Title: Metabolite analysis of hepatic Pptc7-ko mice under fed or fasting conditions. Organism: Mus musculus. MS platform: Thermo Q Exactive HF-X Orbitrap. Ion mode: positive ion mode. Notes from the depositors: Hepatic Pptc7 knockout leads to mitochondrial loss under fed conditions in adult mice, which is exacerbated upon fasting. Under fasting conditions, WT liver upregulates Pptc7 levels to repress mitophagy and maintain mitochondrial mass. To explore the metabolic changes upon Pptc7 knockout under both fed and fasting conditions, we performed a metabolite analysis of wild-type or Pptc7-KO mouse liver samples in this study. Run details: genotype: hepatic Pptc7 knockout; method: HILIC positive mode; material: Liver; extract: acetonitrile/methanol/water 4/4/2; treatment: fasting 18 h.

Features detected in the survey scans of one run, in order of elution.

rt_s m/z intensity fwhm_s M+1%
234 148.9934 1.3e6 246 -
234 201.1598 1.2e6 24 14
234 271.0923 9.9e5 21 16
234 104.1074 7.4e5 6 -
234 438.3579 4.6e5 12 31
234 627.3257 2.3e5 13 -
235 104.9927 2.5e6 21 -
235 242.2841 5.2e5 15 -
236 192.9444 4.8e5 81 -
236 262.2376 2.3e6 18 14
236 412.3420 4.3e5 11 -
236 226.0971 2.8e5 18 -
236 277.9218 2.5e5 80 -
237 94.0656 3.8e5 20 -
237 211.3637 3.4e5 8 -
237 212.8770 3.3e5 9 -
237 195.0914 3.3e5 15 -
239 214.1246 1.6e6 15 -
239 626.3223 5.9e5 14 -
239 177.1057 2.7e5 25 -
239 447.4025 2.5e5 18 -
240 213.1155 2.1e6 15 -
240 587.3704 6.3e5 18 43
240 233.1224 4.8e5 12 -
240 118.0654 2.9e5 17 -
240 402.3574 2.6e5 13 30
240 211.1103 2.6e5 14 -
240 119.0604 6.2e5 15 -
240 234.1147 4.3e5 11 -
240 410.3262 3.1e5 13 -
240 171.1855 2.8e5 12 -
241 86.0970 7.5e5 4 -
243 631.1230 6.6e5 9 30
243 446.3992 6.1e5 17 -
243 215.2561 3.4e5 14 -
243 386.3265 3.1e5 11 28
243 408.3105 2.3e5 10 -
244 701.4096 1.3e6 175 -
244 384.3107 8.5e5 9 19
244 913.5291 4.0e5 90 54
